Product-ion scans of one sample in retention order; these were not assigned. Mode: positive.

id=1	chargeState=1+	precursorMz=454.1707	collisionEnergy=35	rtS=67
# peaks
453.169(0.175)
454.173(1.000)
END

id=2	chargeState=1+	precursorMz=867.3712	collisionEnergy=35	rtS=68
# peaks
453.170(1.000)
END

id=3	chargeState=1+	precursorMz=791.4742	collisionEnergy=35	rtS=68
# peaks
89.060(0.060)
133.087(0.039)
414.217(0.481)
415.220(0.772)
416.217(1.000)
END

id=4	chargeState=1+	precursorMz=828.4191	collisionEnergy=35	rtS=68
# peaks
414.217(1.000)
END

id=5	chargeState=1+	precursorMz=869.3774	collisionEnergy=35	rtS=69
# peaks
453.169(0.557)
454.173(0.802)
455.170(1.000)
END

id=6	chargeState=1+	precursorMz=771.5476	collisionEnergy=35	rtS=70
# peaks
294.191(0.041)
303.191(0.044)
376.261(0.474)
377.264(1.000)
378.267(0.875)
379.270(0.355)
394.290(0.053)
395.295(0.043)
453.169(0.050)
771.552(0.031)
END

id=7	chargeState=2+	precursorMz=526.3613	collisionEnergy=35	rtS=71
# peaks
81.070(0.040)
84.081(0.116)
102.092(0.598)
123.117(0.105)
128.108(0.031)
166.160(0.044)
184.170(0.048)
202.108(0.122)
284.187(0.056)
302.198(0.028)
334.729(0.036)
375.769(0.087)
376.270(0.033)
385.272(0.032)
467.350(0.183)
485.288(0.032)
526.365(1.000)
585.377(0.032)
END

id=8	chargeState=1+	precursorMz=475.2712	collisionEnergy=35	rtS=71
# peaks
59.061(1.000)
60.058(0.037)
60.064(0.117)
END

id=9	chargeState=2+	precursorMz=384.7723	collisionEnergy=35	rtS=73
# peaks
62.060(0.047)
81.070(0.104)
84.081(0.118)
102.092(0.849)
103.095(0.037)
123.118(0.168)
128.108(0.051)
145.050(0.041)
184.170(0.053)
202.108(0.176)
234.179(0.052)
284.187(0.071)
302.198(0.034)
334.729(0.056)
335.231(0.029)
384.774(1.000)
585.377(0.142)
586.381(0.051)
END

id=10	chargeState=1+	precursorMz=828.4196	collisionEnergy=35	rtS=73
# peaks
78.882(0.051)
84.886(0.037)
86.050(0.041)
102.976(0.044)
414.217(1.000)
620.430(0.043)
END

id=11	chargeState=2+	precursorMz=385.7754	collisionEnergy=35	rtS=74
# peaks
62.060(0.053)
81.070(0.109)
84.081(0.133)
102.092(1.000)
103.095(0.141)
123.117(0.167)
124.121(0.047)
128.108(0.050)
145.050(0.041)
184.170(0.037)
202.108(0.157)
203.112(0.048)
284.187(0.052)
335.231(0.030)
385.777(0.342)
585.377(0.061)
586.380(0.136)
587.383(0.031)
END

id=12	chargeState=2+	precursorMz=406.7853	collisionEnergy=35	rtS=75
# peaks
62.060(0.039)
81.070(0.090)
84.081(0.108)
102.092(0.635)
103.095(0.028)
123.117(0.155)
128.108(0.038)
145.050(0.031)
146.118(0.273)
184.170(0.039)
202.108(0.102)
246.135(0.057)
256.192(0.036)
284.187(0.033)
356.742(0.031)
406.787(1.000)
629.404(0.111)
630.407(0.034)
END

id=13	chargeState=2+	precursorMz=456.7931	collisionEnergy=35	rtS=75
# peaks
71.086(0.037)
81.070(0.098)
84.081(0.115)
89.060(0.047)
95.086(0.043)
102.092(0.964)
123.117(0.186)
128.108(0.038)
145.050(0.070)
184.170(0.038)
202.108(0.125)
246.135(0.043)
285.243(0.596)
306.200(0.037)
346.151(0.051)
421.236(0.069)
456.795(1.000)
729.421(0.060)
END

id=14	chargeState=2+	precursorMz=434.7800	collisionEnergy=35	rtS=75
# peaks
59.061(1.000)
102.092(0.143)
112.896(0.032)
119.086(0.123)
120.089(0.081)
123.117(0.055)
135.081(0.032)
145.050(0.034)
202.108(0.120)
417.219(0.034)
434.782(0.273)
END

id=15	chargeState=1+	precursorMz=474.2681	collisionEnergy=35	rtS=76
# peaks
59.061(1.000)
60.064(0.058)
END

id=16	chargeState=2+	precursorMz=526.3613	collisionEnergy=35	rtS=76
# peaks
55.096(0.037)
59.061(0.037)
67.162(0.038)
84.081(0.062)
89.060(0.062)
102.092(0.556)
123.117(0.109)
184.171(0.060)
202.108(0.124)
285.182(0.056)
327.203(0.039)
334.729(0.066)
375.769(0.071)
467.352(0.056)
485.288(0.039)
490.121(0.040)
526.364(1.000)
868.550(0.048)
END

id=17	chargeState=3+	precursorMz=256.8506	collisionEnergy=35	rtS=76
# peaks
62.060(0.075)
67.055(0.053)
81.070(0.303)
84.081(0.114)
85.065(0.052)
95.086(0.051)
102.092(1.000)
103.095(0.073)
123.117(0.404)
124.121(0.054)
145.050(0.160)
193.139(0.260)
202.108(0.277)
240.197(0.051)
256.851(0.078)
302.197(0.266)
303.201(0.051)
345.240(0.134)
END

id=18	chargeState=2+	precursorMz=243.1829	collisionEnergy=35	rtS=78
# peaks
62.060(0.125)
67.055(0.032)
81.070(0.189)
84.081(0.115)
85.065(0.039)
95.086(0.032)
102.092(1.000)
103.095(0.044)
123.118(0.285)
128.108(0.046)
145.050(0.037)
193.139(0.122)
202.108(0.066)
243.184(0.417)
302.198(0.308)
303.201(0.044)
345.240(0.038)
424.308(0.053)
END

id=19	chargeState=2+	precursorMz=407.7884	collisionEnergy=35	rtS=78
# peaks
59.061(0.068)
62.060(0.072)
81.070(0.127)
84.081(0.157)
102.092(1.000)
103.095(0.135)
123.117(0.200)
124.121(0.038)
128.107(0.056)
145.050(0.054)
146.118(0.076)
202.108(0.113)
236.202(0.235)
246.135(0.104)
284.186(0.044)
407.790(0.603)
629.404(0.069)
630.407(0.149)
END

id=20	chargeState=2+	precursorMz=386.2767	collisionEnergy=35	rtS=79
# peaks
59.061(1.000)
102.092(0.158)
103.095(0.045)
114.092(0.315)
123.117(0.039)
227.176(0.057)
328.261(0.586)
386.280(0.045)
END

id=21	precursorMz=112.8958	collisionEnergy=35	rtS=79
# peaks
53.269(0.836)
62.650(1.000)
64.248(0.885)
74.304(0.842)
100.945(0.949)
105.104(0.959)
END

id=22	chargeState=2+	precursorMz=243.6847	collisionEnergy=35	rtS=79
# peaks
62.060(0.126)
81.070(0.178)
84.081(0.115)
95.086(0.034)
102.092(1.000)
103.095(0.061)
123.117(0.278)
124.121(0.032)
128.108(0.042)
193.139(0.046)
243.686(0.132)
302.198(0.301)
303.201(0.059)
424.308(0.052)
END

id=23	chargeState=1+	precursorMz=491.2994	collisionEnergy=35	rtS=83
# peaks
114.092(0.005)
491.302(1.000)
END

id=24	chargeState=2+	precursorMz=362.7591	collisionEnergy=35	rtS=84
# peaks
58.066(0.227)
81.070(0.106)
84.081(0.151)
102.092(0.442)
112.896(0.097)
114.092(0.054)
114.893(0.059)
123.117(0.198)
140.144(0.111)
173.533(0.051)
202.108(0.207)
212.165(0.047)
256.264(0.050)
300.290(0.059)
312.716(0.048)
362.760(1.000)
541.352(0.079)
585.377(0.054)
END

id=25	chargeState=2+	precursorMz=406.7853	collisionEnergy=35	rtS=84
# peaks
63.457(0.040)
68.207(0.042)
84.081(0.116)
102.092(0.508)
120.081(0.054)
123.117(0.085)
145.050(0.054)
149.994(0.064)
150.004(0.043)
178.338(0.042)
185.645(0.041)
202.108(0.061)
233.213(0.048)
273.554(0.042)
298.797(0.040)
406.787(1.000)
629.403(0.079)
778.831(0.049)
END

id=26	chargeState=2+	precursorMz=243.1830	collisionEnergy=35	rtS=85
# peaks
62.060(0.122)
81.070(0.179)
84.081(0.098)
102.092(1.000)
103.095(0.052)
123.117(0.284)
128.108(0.042)
243.184(0.381)
302.197(0.326)
303.201(0.048)
424.308(0.058)
END

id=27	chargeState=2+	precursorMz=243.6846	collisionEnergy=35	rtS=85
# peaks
62.060(0.130)
81.070(0.181)
84.081(0.103)
102.092(1.000)
103.095(0.053)
123.117(0.267)
124.121(0.031)
128.108(0.050)
243.686(0.113)
302.198(0.311)
303.201(0.052)
424.308(0.052)
END

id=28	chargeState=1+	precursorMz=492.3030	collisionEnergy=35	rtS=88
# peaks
50.966(0.017)
104.052(0.015)
110.891(0.013)
112.896(0.041)
132.002(0.014)
149.964(0.016)
149.973(0.023)
149.981(0.025)
149.998(0.013)
267.754(0.015)
492.305(1.000)
END

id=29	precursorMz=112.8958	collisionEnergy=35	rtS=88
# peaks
53.473(0.410)
56.441(0.476)
63.429(0.457)
71.589(0.418)
82.751(0.413)
84.379(0.424)
93.712(0.493)
112.896(1.000)
END

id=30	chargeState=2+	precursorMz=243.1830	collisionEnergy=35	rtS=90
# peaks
62.060(0.125)
81.070(0.167)
84.081(0.114)
95.086(0.037)
102.092(1.000)
103.095(0.039)
123.117(0.283)
128.107(0.050)
243.184(0.359)
302.198(0.279)
303.201(0.047)
424.307(0.050)
END

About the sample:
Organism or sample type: Vibrio cholerae
Acquired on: Thermo Fusion Orbitrap
Strain: N16961 background
Material: bacterial cells
Method: hilic pos
This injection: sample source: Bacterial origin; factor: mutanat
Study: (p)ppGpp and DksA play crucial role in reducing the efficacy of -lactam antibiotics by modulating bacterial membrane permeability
